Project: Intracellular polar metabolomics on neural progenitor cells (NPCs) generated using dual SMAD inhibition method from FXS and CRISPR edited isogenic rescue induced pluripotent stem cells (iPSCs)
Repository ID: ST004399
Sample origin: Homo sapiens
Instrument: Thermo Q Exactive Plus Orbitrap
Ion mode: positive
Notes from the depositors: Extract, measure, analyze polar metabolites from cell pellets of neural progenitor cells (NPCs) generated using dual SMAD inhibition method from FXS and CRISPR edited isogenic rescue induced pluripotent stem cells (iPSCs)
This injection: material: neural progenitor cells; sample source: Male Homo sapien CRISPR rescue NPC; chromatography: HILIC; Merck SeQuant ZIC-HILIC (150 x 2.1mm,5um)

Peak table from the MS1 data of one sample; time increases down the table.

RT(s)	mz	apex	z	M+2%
268	324.091	2.5e5	-	-
268	174.112	2.0e5	-	-
268	483.193	1.3e5	-	-
268	217.097	7.1e4	-	-
270	247.166	6.2e5	1	-
270	143.154	3.8e5	-	-
270	134.118	2.9e5	-	-
270	461.211	1.7e5	-	-
270	98.024	1.4e5	-	-
270	180.102	1.3e5	-	-
270	155.154	1.2e5	-	-
270	298.095	1.2e5	-	-
270	461.196	1.1e5	-	-
270	228.123	1.1e5	-	-
270	240.142	1.0e5	-	-
270	132.121	9.9e4	-	-
270	251.054	9.8e4	-	-
271	220.135	1.4e5	-	-
271	223.125	1.3e5	-	-
271	267.077	1.2e5	-	-
271	324.130	1.1e5	-	-
271	320.077	8.9e4	-	-
271	127.032	8.4e4	-	-
271	207.124	6.5e4	-	-
273	126.074	2.3e5	-	-
273	165.113	2.1e5	-	-
273	227.085	1.4e5	-	-
273	116.034	1.4e5	-	-
273	198.076	1.4e5	-	-
273	72.045	1.3e5	-	-
273	189.113	1.1e5	-	-
273	136.056	1.1e5	-	-
273	271.128	9.9e4	-	-
273	214.099	9.1e4	-	-
273	119.086	9.0e4	-	-
273	128.082	7.8e4	-	-
274	118.091	1.2e5	-	-
274	245.149	8.8e4	-	-
275	148.087	1.3e5	-	-
275	521.511	8.6e4	-	-
275	87.056	8.3e4	-	-
275	200.237	7.5e4	-	-
275	244.117	6.6e4	-	-
277	264.081	2.1e5	-	-
277	132.065	1.9e5	-	-
277	220.152	1.5e5	-	-
277	101.108	1.5e5	-	-
277	268.084	1.2e5	-	-
277	235.080	1.0e5	-	-
277	147.055	6.1e4	-	-
278	128.126	2.7e5	-	-
278	200.184	1.1e5	-	-
278	147.092	1.1e5	-	-
278	131.081	1.0e5	-	-
278	152.107	7.7e4	-	-
278	106.053	7.4e4	-	-
278	219.134	7.4e4	-	-
280	210.134	3.0e5	-	-
280	258.170	1.6e5	-	-
280	435.165	1.6e5	-	-
280	167.101	5.9e4	-	-
281	219.142	3.0e5	-	-
281	101.071	2.1e5	-	-
281	225.123	2.0e5	-	-
281	116.107	1.9e5	-	-
281	236.035	1.7e5	-	-
281	282.119	1.2e5	-	-
281	136.056	1.2e5	-	-
281	281.116	1.1e5	-	-
281	192.088	7.9e4	-	-
281	254.102	7.8e4	-	-
281	189.102	7.6e4	-	-
281	161.128	7.5e4	-	-
281	149.074	5.5e4	-	-
282	178.133	1.6e5	-	-
282	126.077	8.4e4	-	-
282	255.134	7.5e4	-	-
284	326.145	9.4e4	-	-
284	154.072	9.0e4	-	-
284	546.487	8.7e4	-	-
285	215.139	2.8e5	-	-
285	136.087	2.4e5	-	-
285	118.091	1.6e5	-	-
285	174.076	9.5e4	-	-
285	207.124	7.3e4	-	-
285	164.082	7.0e4	-	-
287	86.060	5.5e5	-	-
287	98.072	5.2e5	-	-
287	191.081	2.0e5	-	-
287	136.067	1.2e5	-	-
287	175.144	1.0e5	-	-
287	181.141	8.0e4	-	-
287	355.368	7.5e4	-	-
287	187.086	6.6e4	-	-
288	241.154	4.2e5	-	-
288	91.055	3.3e5	-	-
288	142.050	2.6e5	-	-
288	149.060	2.2e5	-	-
288	190.086	1.9e5	-	-
288	99.056	1.7e5	-	-
288	131.049	1.4e5	-	-
288	150.102	1.3e5	-	-
288	178.097	1.0e5	-	-
288	128.090	8.2e4	-	-
288	105.070	8.1e4	-	-
288	163.123	7.6e4	-	-
290	118.065	4.7e5	-	-
290	144.081	2.4e5	-	-
290	163.098	1.6e5	-	-
290	107.049	1.4e5	-	-
290	158.117	1.4e5	-	-
290	150.112	9.8e4	-	-
290	108.081	9.1e4	-	-
290	207.017	7.4e4	-	-
290	224.139	6.8e4	-	-
291	210.050	2.4e5	-	-
291	194.092	1.7e5	-	-
291	195.106	1.6e5	-	-
291	105.074	1.0e5	-	-
291	276.144	9.5e4	-	-
291	222.116	8.2e4	-	-
291	421.173	7.6e4	-	-
292	180.138	6.5e5	-	-
292	91.055	3.1e5	-	-
292	146.117	2.1e5	-	-
292	197.092	1.9e5	-	-
292	156.065	1.7e5	-	-
292	118.082	1.5e5	-	-
292	207.113	1.4e5	-	-
292	383.217	1.1e5	-	-
292	122.096	8.7e4	-	-
292	184.144	8.1e4	-	-
292	82.014	7.6e4	-	-
292	82.066	6.8e4	-	-
294	294.154	1.5e5	-	-
294	192.102	1.2e5	-	-
294	219.113	1.1e5	-	-
294	194.081	9.2e4	-	-
294	119.035	8.2e4	-	-
295	187.144	2.7e5	-	-
295	133.076	1.7e5	-	-
295	164.070	1.5e5	-	-
295	141.051	1.3e5	-	-
295	136.056	1.2e5	-	-
295	142.106	1.0e5	-	-
295	164.056	7.6e4	-	-
295	313.176	7.0e4	-	-
297	126.103	6.8e5	-	-
297	97.076	6.7e5	-	-
297	137.071	3.1e5	-	-
297	211.107	3.0e5	-	-
297	163.086	2.5e5	-	-
297	179.118	2.3e5	-	-
297	140.082	2.3e5	-	-
297	125.107	2.1e5	-	-
297	97.992	1.9e5	-	-
297	229.154	1.8e5	-	-
297	241.118	1.4e5	-	-
297	175.086	1.3e5	-	-
297	116.090	1.1e5	-	-
297	144.138	8.3e4	-	-
297	211.144	6.2e4	-	-
298	73.077	6.8e5	-	-
298	185.092	4.2e5	-	-
298	139.098	2.7e5	-	-
298	165.102	2.4e5	-	-
298	138.055	2.0e5	-	-
298	179.081	2.0e5	-	-
298	221.092	1.8e5	-	-
298	154.097	1.7e5	-	-
298	133.097	1.7e5	-	-
298	197.128	1.6e5	-	-
298	182.165	1.4e5	-	-
298	235.107	1.2e5	-	-
298	165.066	1.1e5	-	-
298	221.186	1.1e5	-	-
298	217.104	9.2e4	-	-
298	114.128	8.6e4	-	-
298	220.108	8.5e4	-	-
298	220.040	8.0e4	-	-
298	149.100	6.0e4	-	-
300	89.079	3.7e5	-	-
300	185.128	1.6e5	-	-
300	255.155	1.2e5	-	-
300	168.102	1.1e5	-	-
300	147.055	8.9e4	-	-
301	138.091	2.3e5	-	-
301	127.050	9.5e4	-	-
302	200.092	3.1e5	-	-
302	136.076	1.4e5	-	-
302	177.095	1.3e5	-	-
302	159.028	1.3e5	-	-
302	178.086	1.2e5	-	-
302	192.065	1.1e5	-	-
302	137.107	1.0e5	-	-
302	187.086	8.2e4	-	-
302	116.144	7.9e4	-	-
304	124.076	4.7e5	-	-
304	162.102	4.2e5	-	-
304	223.107	2.4e5	-	-
304	227.139	1.8e5	-	-
304	161.071	1.6e5	-	-
304	250.079	1.2e5	-	-
304	214.107	1.1e5	-	-
304	216.087	1.1e5	-	-
304	209.102	9.7e4	-	-
304	206.092	8.6e4	-	-
304	71.061	8.4e4	-	-
305	88.112	4.8e5	-	-
305	113.071	4.5e5	-	-
305	167.081	3.6e5	-	-
305	229.118	3.2e5	-	-
305	91.054	2.8e5	-	-
305	85.076	2.7e5	-	-
305	141.066	2.5e5	-	-
305	137.082	1.9e5	-	-
305	128.954	1.7e5	-	-
305	177.102	1.7e5	-	-
305	192.113	1.6e5	-	-
305	210.123	1.5e5	-	-
305	152.082	1.3e5	-	-
305	150.091	1.2e5	-	-
305	170.065	1.2e5	-	-
305	178.097	1.2e5	-	-
305	251.102	1.1e5	-	-
305	119.086	9.7e4	-	-
305	130.106	8.0e4	-	-
305	201.160	5.8e4	-	-
307	126.103	6.6e5	-	-
307	166.097	6.5e5	-	-
307	194.085	5.1e5	-	-
307	106.106	2.5e5	-	-
307	89.108	2.1e5	-	-
307	203.103	1.3e5	-	-
307	266.053	9.3e4	-	-
308	200.176	2.8e5	-	-
308	232.108	6.9e4	-	-
310	497.235	9.8e4	-	-
310	204.113	9.2e4	-	-
310	73.085	8.2e4	-	-
310	355.368	6.9e4	-	-
311	168.149	1.2e5	-	-
311	151.061	1.2e5	-	-
311	176.070	9.0e4	-	-
311	259.129	8.9e4	-	-
312	169.097	4.1e5	-	-
312	250.093	3.1e5	-	-
312	91.055	2.6e5	-	-
312	120.102	1.9e5	-	-
312	180.113	1.7e5	-	-
312	210.112	1.6e5	-	-
312	208.097	1.1e5	-	-
312	182.085	1.1e5	-	-
312	161.096	9.3e4	-	-
312	176.082	8.8e4	-	-
312	126.077	8.0e4	-	-
312	219.113	7.5e4	-	-
314	130.123	4.2e5	-	-
314	150.074	2.2e5	-	-
314	142.097	2.0e5	-	-
314	168.113	1.6e5	-	-
314	262.164	1.6e5	-	-
314	118.083	1.6e5	-	-
314	154.053	1.1e5	-	-
314	208.133	1.1e5	-	-
314	217.097	1.0e5	-	-
314	195.076	8.3e4	-	-
314	82.066	7.8e4	-	-
314	186.112	7.1e4	-	-
314	184.144	7.1e4	-	-
314	271.128	6.9e4	-	-
314	158.165	6.7e4	-	-
315	70.066	2.8e5	-	-
315	158.096	1.8e5	-	-
315	228.098	1.6e5	-	-
315	116.144	7.1e4	-	-
315	224.139	6.6e4	-	-
317	129.139	2.7e5	-	-
317	145.097	2.2e5	-	-
317	339.373	1.6e5	-	-
317	194.129	1.4e5	-	-
317	167.154	1.4e5	-	-
317	132.149	1.0e5	-	-
317	284.196	1.0e5	-	-
317	161.128	8.0e4	-	-
318	141.139	1.8e5	-	-
318	125.038	1.7e5	-	-
318	139.106	1.4e5	-	-
318	143.118	1.4e5	-	-
318	233.092	9.4e4	-	-
318	257.149	8.7e4	-	-
318	236.124	8.4e4	-	-
318	142.134	8.3e4	-	-
318	189.160	7.9e4	-	-
318	116.090	7.9e4	-	-
320	146.165	3.4e5	-	-
320	180.065	1.4e5	-	-
320	226.107	1.2e5	-	-
320	112.112	9.4e4	-	-
320	239.248	8.8e4	-	-
321	144.102	4.9e5	-	-
321	283.070	3.4e5	-	-
321	472.176	2.5e5	-	-
321	114.103	2.4e5	-	-
321	144.113	2.2e5	-	-
321	128.082	1.3e5	-	-
321	212.139	1.2e5	-	-
321	89.060	9.8e4	-	-
321	203.081	9.8e4	-	-
321	96.064	9.7e4	-	-
321	156.991	7.2e4	-	-
322	158.129	2.5e5	-	-
322	225.131	2.4e5	-	-
322	128.118	2.2e5	-	-
322	98.097	2.0e5	-	-
322	302.114	1.6e5	-	-
322	227.113	1.3e5	-	-
322	209.128	1.0e5	-	-
322	119.118	9.0e4	-	-
324	91.055	2.2e5	-	-
324	243.134	1.6e5	-	-
324	127.039	1.2e5	-	-
324	154.050	9.6e4	-	-
324	282.119	8.7e4	-	-
324	175.108	7.8e4	-	-
325	361.183	5.2e5	-	-
325	215.102	2.5e5	-	-
325	230.150	1.9e5	-	-
325	149.128	1.2e5	-	-
325	383.217	1.2e5	-	-
325	237.123	1.1e5	-	-
325	416.373	1.1e5	-	-
325	149.107	1.1e5	-	-
327	219.097	6.3e5	-	-
327	76.076	4.6e5	-	-
327	534.123	1.9e5	-	-
327	121.076	1.6e5	-	-
327	193.155	1.3e5	-	-
328	501.181	5.0e5	-	-
328	315.017	3.7e5	-	-
328	345.196	2.7e5	-	-
328	136.067	1.9e5	-	-
328	168.077	1.3e5	-	-
330	374.160	3.3e5	-	-
330	208.144	2.6e5	-	-
330	836.376	2.4e5	-	-
330	299.043	2.0e5	-	-
330	170.129	2.0e5	-	-
331	517.156	6.3e5	-	-
331	727.287	3.4e5	-	-
331	409.211	3.4e5	-	-
331	734.275	3.2e5	-	-
331	718.302	3.1e5	-	-
331	239.154	2.7e5	-	-
331	210.196	2.0e5	-	-
331	124.039	1.9e5	-	-
332	406.167	3.7e5	-	-
332	74.061	3.2e5	-	-
332	286.159	3.0e5	-	-
332	261.076	2.3e5	-	-
332	235.074	2.3e5	-	-
332	81.920	1.9e5	-	-
334	152.037	5.8e5	-	-
334	242.098	3.5e5	-	-
334	221.095	3.3e5	-	-
334	85.029	3.3e5	-	-
334	115.076	2.2e5	-	-
334	132.121	2.2e5	-	-
334	70.065	2.1e5	-	-
335	317.083	2.5e5	-	-
335	351.206	2.5e5	-	-
335	79.478	2.4e5	-	-
337	106.086	3.2e5	-	-
337	119.300	3.0e5	-	-
337	302.102	2.2e5	-	-
337	179.081	2.2e5	-	-
337	953.901	2.1e5	-	-
337	760.360	1.5e5	-	-
338	157.133	3.3e5	-	-
338	237.091	2.6e5	-	-
338	91.029	2.4e5	-	-
338	164.118	1.7e5	-	-
339	726.287	4.2e5	2	-
339	977.382	4.1e5	-	-
339	740.283	2.3e5	-	-
341	239.063	4.2e5	-	-
341	452.189	2.1e5	-	-
341	126.074	1.8e5	-	-
342	607.238	5.3e5	-	-
342	734.777	3.1e5	-	-
342	727.788	2.0e5	-	-
342	222.112	2.0e5	-	-
344	140.069	2.4e5	-	-
344	343.219	2.2e5	-	-
345	388.156	6.2e5	-	-
345	533.124	3.9e5	-	-
345	342.169	3.2e5	-	-
345	81.920	1.9e5	-	-
345	192.065	1.5e5	-	-
345	219.106	1.3e5	-	-
